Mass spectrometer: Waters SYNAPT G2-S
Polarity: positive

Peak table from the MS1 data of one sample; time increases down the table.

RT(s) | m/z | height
620 | 639.295 | 1.4e3
620 | 643.106 | 1.2e3
620 | 249.071 | 9.3e2
620 | 176.107 | 9.0e2
620 | 208.096 | 9.0e2
620 | 164.106 | 8.7e2
620 | 831.314 | 7.3e2
620 | 179.118 | 5.7e2
620 | 171.026 | 5.4e2
620 | 545.137 | 4.7e2
621 | 639.291 | 1.4e3
621 | 241.103 | 1.3e3
621 | 431.008 | 7.9e2
622 | 161.980 | 1.5e3
622 | 228.123 | 8.2e2
622 | 403.155 | 6.5e2
622 | 229.102 | 5.2e2
622 | 621.136 | 5.2e2
622 | 211.093 | 5.1e2
622 | 297.995 | 4.8e2
622 | 631.309 | 4.7e2
622 | 476.135 | 4.7e2
623 | 180.975 | 8.8e2
623 | 356.057 | 5.3e2
624 | 233.149 | 7.9e2
624 | 250.980 | 6.4e2
625 | 761.213 | 7.1e2
625 | 361.109 | 6.9e2
625 | 372.188 | 4.8e2
625 | 206.990 | 4.7e2
626 | 252.134 | 2.3e3
626 | 334.962 | 5.1e2
627 | 598.280 | 5.5e2
627 | 810.375 | 5.2e2
628 | 787.173 | 2.0e3
629 | 144.138 | 1.4e3
629 | 666.244 | 1.3e3
629 | 209.128 | 1.1e3
631 | 171.149 | 2.0e3
631 | 430.198 | 1.2e3
631 | 301.150 | 7.1e2
632 | 389.131 | 1.5e3
632 | 317.151 | 1.0e3
632 | 560.267 | 6.5e2
632 | 612.180 | 4.8e2
633 | 159.113 | 1.5e3
633 | 260.196 | 1.1e3
633 | 337.171 | 7.0e2
633 | 203.150 | 5.2e2
634 | 499.224 | 7.8e2
634 | 667.223 | 5.3e2
635 | 145.050 | 1.4e3
635 | 687.203 | 6.5e2
635 | 667.230 | 6.0e2
635 | 127.039 | 5.9e2
635 | 678.209 | 5.0e2
636 | 289.092 | 4.6e2
639 | 423.191 | 7.8e2
640 | 374.247 | 5.5e2
642 | 486.502 | 9.1e2
643 | 514.533 | 1.2e3
643 | 687.197 | 6.3e2
643 | 835.247 | 5.0e2
643 | 331.148 | 4.9e2
645 | 401.120 | 8.1e2
645 | 751.416 | 6.1e2
647 | 357.184 | 6.7e2
648 | 251.159 | 4.6e2
649 | 459.474 | 7.2e2
649 | 199.180 | 5.3e2
650 | 358.251 | 1.0e3
650 | 243.074 | 1.0e3
650 | 388.393 | 4.6e2
651 | 761.220 | 9.9e2
651 | 145.097 | 9.9e2
651 | 435.207 | 5.9e2
652 | 128.071 | 1.2e3
652 | 245.185 | 5.6e2
653 | 229.155 | 5.8e2
653 | 606.280 | 5.8e2
653 | 515.536 | 5.3e2
654 | 128.623 | 1.8e3
654 | 114.127 | 9.4e2
654 | 612.185 | 4.8e2
655 | 199.144 | 6.9e2
655 | 726.831 | 5.1e2
659 | 130.123 | 1.2e3
659 | 156.065 | 7.3e2
659 | 717.315 | 5.4e2
659 | 355.154 | 5.2e2
659 | 298.097 | 5.0e2
660 | 179.128 | 1.5e3
660 | 375.222 | 1.0e3
660 | 158.117 | 7.7e2
660 | 359.161 | 7.5e2
660 | 144.618 | 5.5e2
660 | 253.155 | 4.7e2
661 | 605.277 | 2.0e3
661 | 240.269 | 1.5e3
661 | 250.093 | 8.6e2
661 | 228.171 | 5.6e2
663 | 514.534 | 1.1e3
663 | 268.299 | 8.9e2
666 | 755.341 | 5.7e2
668 | 505.236 | 6.4e2
669 | 484.276 | 6.3e2
669 | 328.016 | 5.3e2
669 | 267.134 | 5.1e2
670 | 242.642 | 8.1e2
672 | 369.250 | 2.3e3
672 | 381.144 | 4.7e2
673 | 833.254 | 5.4e2
675 | 687.203 | 5.2e2
676 | 370.252 | 5.8e2
677 | 185.129 | 4.8e2
679 | 458.471 | 1.7e3
680 | 578.265 | 9.3e2
681 | 761.208 | 4.9e2
682 | 254.102 | 2.5e3
682 | 831.307 | 4.6e2
683 | 829.282 | 1.1e3
683 | 811.275 | 5.3e2
684 | 846.306 | 1.7e3
684 | 210.113 | 5.5e2
686 | 253.154 | 5.4e2
687 | 435.197 | 5.1e2
688 | 298.187 | 6.1e2
689 | 453.208 | 4.6e2
690 | 487.152 | 4.8e2
694 | 686.200 | 1.4e3
694 | 413.212 | 6.9e2
695 | 138.055 | 5.8e2
696 | 317.151 | 1.6e3
696 | 834.242 | 1.1e3
696 | 310.168 | 4.9e2
697 | 762.220 | 5.0e2
700 | 468.076 | 1.1e3
700 | 206.653 | 9.6e2
700 | 236.149 | 8.9e2
700 | 255.106 | 4.7e2
702 | 252.109 | 4.8e2
705 | 325.160 | 1.7e3
705 | 341.003 | 6.4e2
706 | 256.118 | 4.7e2
707 | 487.159 | 1.1e3
707 | 667.228 | 9.4e2
707 | 649.216 | 6.3e2
707 | 253.155 | 5.6e2
707 | 163.108 | 4.8e2
708 | 616.259 | 6.2e2
708 | 325.112 | 4.8e2
711 | 288.228 | 1.3e3
711 | 255.134 | 8.3e2
711 | 573.194 | 6.2e2
711 | 793.372 | 5.6e2
712 | 647.827 | 6.9e2
714 | 136.062 | 1.3e3
718 | 362.369 | 8.1e2
718 | 486.503 | 7.8e2
719 | 283.128 | 1.0e3
719 | 687.199 | 6.9e2
720 | 793.375 | 9.0e2
725 | 126.055 | 1.4e3
725 | 801.375 | 5.8e2
726 | 487.158 | 8.6e2
726 | 227.111 | 7.2e2
726 | 487.506 | 4.8e2
728 | 313.139 | 9.6e2
728 | 811.272 | 4.6e2
731 | 261.052 | 6.1e2
731 | 687.201 | 5.7e2
731 | 679.800 | 5.1e2
732 | 495.101 | 1.1e3
732 | 217.046 | 7.2e2
733 | 253.155 | 5.0e2
734 | 834.225 | 5.5e2
734 | 515.540 | 4.6e2
735 | 299.110 | 1.6e3
736 | 654.798 | 7.6e2
736 | 385.146 | 7.0e2
737 | 401.120 | 1.1e3
737 | 659.230 | 5.7e2
737 | 471.182 | 4.9e2
738 | 315.084 | 1.3e3
738 | 810.374 | 5.8e2
740 | 115.423 | 5.6e2
741 | 487.212 | 2.2e3
741 | 724.337 | 4.8e2
742 | 182.274 | 6.3e2
742 | 115.452 | 6.1e2
742 | 186.022 | 5.8e2
745 | 115.418 | 8.2e2
745 | 182.115 | 6.5e2
745 | 115.566 | 5.2e2
746 | 115.311 | 9.8e2
746 | 115.241 | 9.7e2
746 | 182.166 | 8.9e2
746 | 182.903 | 8.4e2
746 | 115.788 | 8.2e2
746 | 182.149 | 7.5e2
746 | 182.065 | 6.4e2
747 | 115.811 | 1.3e3
747 | 115.379 | 1.3e3
747 | 115.754 | 1.3e3
747 | 182.763 | 1.1e3
747 | 115.851 | 9.6e2
747 | 115.406 | 8.7e2
747 | 115.397 | 8.2e2
747 | 115.448 | 8.1e2
747 | 182.986 | 6.9e2
747 | 115.922 | 6.8e2
747 | 115.971 | 6.5e2
747 | 283.170 | 5.5e2
747 | 182.947 | 5.2e2
748 | 115.349 | 1.8e3
748 | 115.318 | 1.2e3
748 | 182.082 | 1.0e3
748 | 115.275 | 1.0e3
748 | 182.269 | 9.8e2
748 | 182.199 | 9.5e2
748 | 182.892 | 9.3e2
748 | 115.300 | 8.8e2
748 | 115.333 | 8.7e2
748 | 115.265 | 7.5e2
748 | 182.282 | 6.5e2
748 | 115.619 | 6.5e2
748 | 182.826 | 6.3e2
748 | 115.534 | 6.3e2
748 | 115.470 | 5.7e2
748 | 115.228 | 5.0e2
749 | 115.744 | 1.3e3
749 | 182.216 | 1.2e3
749 | 115.883 | 1.2e3
749 | 115.802 | 1.1e3
749 | 115.355 | 1.1e3
749 | 182.280 | 1.1e3
749 | 182.184 | 9.9e2
749 | 182.240 | 9.8e2
749 | 115.249 | 9.8e2
749 | 182.204 | 8.7e2
749 | 115.415 | 8.0e2
749 | 115.643 | 7.9e2
749 | 182.325 | 7.7e2
749 | 182.377 | 7.7e2
749 | 182.351 | 7.6e2
749 | 115.439 | 7.0e2
749 | 115.428 | 6.9e2
749 | 182.834 | 6.2e2
749 | 115.542 | 5.9e2
749 | 182.056 | 5.9e2
749 | 182.304 | 5.8e2
749 | 115.515 | 5.2e2
750 | 182.140 | 1.3e3
750 | 115.832 | 1.3e3
750 | 115.326 | 1.3e3
750 | 182.111 | 1.2e3
750 | 115.385 | 1.2e3
750 | 115.375 | 1.1e3
750 | 115.359 | 1.1e3
750 | 115.763 | 1.1e3
750 | 182.015 | 1.1e3
750 | 182.601 | 1.0e3
750 | 182.102 | 9.8e2
750 | 182.094 | 9.7e2
750 | 115.932 | 9.5e2
750 | 182.157 | 9.4e2
750 | 115.480 | 9.1e2
750 | 182.779 | 8.5e2
750 | 182.651 | 8.5e2
750 | 115.927 | 8.2e2
750 | 182.973 | 5.7e2
750 | 115.212 | 5.3e2
750 | 115.987 | 5.3e2
751 | 115.758 | 1.5e3
751 | 182.646 | 1.4e3
751 | 115.271 | 1.1e3
751 | 182.755 | 1.1e3
751 | 115.345 | 1.1e3
751 | 182.871 | 1.1e3
751 | 182.047 | 1.0e3
751 | 182.030 | 9.7e2
751 | 115.914 | 9.7e2
751 | 115.433 | 9.5e2
751 | 182.245 | 9.1e2
751 | 115.493 | 8.1e2
751 | 115.403 | 7.8e2
751 | 115.370 | 7.7e2
751 | 182.313 | 7.5e2
751 | 283.125 | 7.1e2
751 | 115.221 | 7.0e2
751 | 115.900 | 6.8e2
751 | 182.797 | 6.6e2
751 | 182.520 | 6.5e2
751 | 115.578 | 5.6e2
752 | 115.868 | 1.6e3
752 | 115.321 | 1.4e3
752 | 182.560 | 1.3e3
752 | 182.635 | 1.3e3
752 | 115.821 | 1.3e3
752 | 182.173 | 1.3e3
752 | 115.771 | 1.3e3
752 | 182.758 | 1.2e3
752 | 115.816 | 1.2e3
752 | 115.294 | 1.1e3
752 | 115.456 | 1.1e3
752 | 115.705 | 1.0e3
752 | 115.725 | 1.0e3
752 | 182.888 | 9.7e2
752 | 115.392 | 9.4e2
752 | 115.410 | 9.0e2
752 | 182.253 | 9.0e2
752 | 182.954 | 8.6e2
752 | 182.130 | 7.9e2
752 | 118.336 | 7.2e2
752 | 115.340 | 6.3e2
752 | 115.991 | 6.3e2
752 | 115.236 | 5.7e2
752 | 182.229 | 4.9e2
752 | 116.365 | 4.7e2
753 | 182.692 | 1.9e3
753 | 115.731 | 1.8e3
753 | 115.687 | 1.6e3
753 | 115.717 | 1.4e3
753 | 182.625 | 1.3e3
753 | 115.749 | 1.3e3
753 | 182.810 | 1.2e3
753 | 182.591 | 1.2e3
753 | 115.614 | 1.2e3
753 | 115.781 | 1.1e3
753 | 182.671 | 1.1e3
753 | 182.708 | 1.1e3
753 | 182.831 | 1.1e3
753 | 115.305 | 1.0e3
753 | 182.846 | 9.7e2
753 | 115.663 | 9.5e2
753 | 182.878 | 9.4e2
753 | 182.072 | 9.3e2
753 | 115.633 | 8.8e2
753 | 115.891 | 8.6e2
753 | 116.011 | 8.2e2
753 | 115.286 | 8.2e2
753 | 115.980 | 7.2e2
753 | 115.952 | 7.0e2
753 | 182.292 | 5.7e2
753 | 115.553 | 5.6e2
753 | 118.360 | 5.4e2
753 | 116.734 | 5.4e2
753 | 180.601 | 5.3e2
753 | 182.192 | 4.9e2
753 | 182.010 | 4.9e2
754 | 115.710 | 1.4e3
754 | 115.735 | 1.4e3
754 | 182.657 | 1.4e3
754 | 115.825 | 1.1e3
754 | 115.845 | 1.1e3
754 | 115.700 | 1.1e3
754 | 115.527 | 1.0e3
754 | 115.857 | 9.6e2
754 | 114.038 | 8.7e2
754 | 182.817 | 7.8e2
754 | 115.940 | 6.7e2
754 | 116.286 | 6.1e2
754 | 182.920 | 5.6e2
754 | 115.474 | 5.4e2
754 | 116.679 | 5.1e2
754 | 115.151 | 5.0e2
754 | 115.097 | 4.9e2
754 | 182.452 | 4.6e2
755 | 182.768 | 1.7e3
755 | 115.877 | 1.4e3
755 | 115.793 | 1.4e3
755 | 182.615 | 1.2e3
755 | 115.722 | 1.2e3
755 | 115.648 | 1.2e3
755 | 115.639 | 1.2e3
755 | 115.861 | 1.1e3
755 | 180.471 | 1.0e3
755 | 182.867 | 9.3e2
755 | 182.801 | 8.3e2
755 | 182.912 | 8.3e2
755 | 182.579 | 8.3e2
755 | 114.130 | 8.1e2
755 | 114.045 | 8.0e2
755 | 115.363 | 7.7e2
755 | 115.625 | 7.5e2
755 | 115.599 | 4.9e2
755 | 182.969 | 4.6e2
756 | 114.084 | 1.3e3
756 | 182.695 | 1.2e3
756 | 182.737 | 1.1e3
756 | 180.539 | 1.0e3
756 | 114.147 | 8.8e2
756 | 182.823 | 8.8e2
756 | 115.462 | 6.8e2
756 | 114.211 | 6.7e2
756 | 182.932 | 6.7e2
756 | 283.751 | 6.5e2
756 | 115.197 | 6.5e2
756 | 113.944 | 5.6e2
757 | 115.669 | 1.6e3
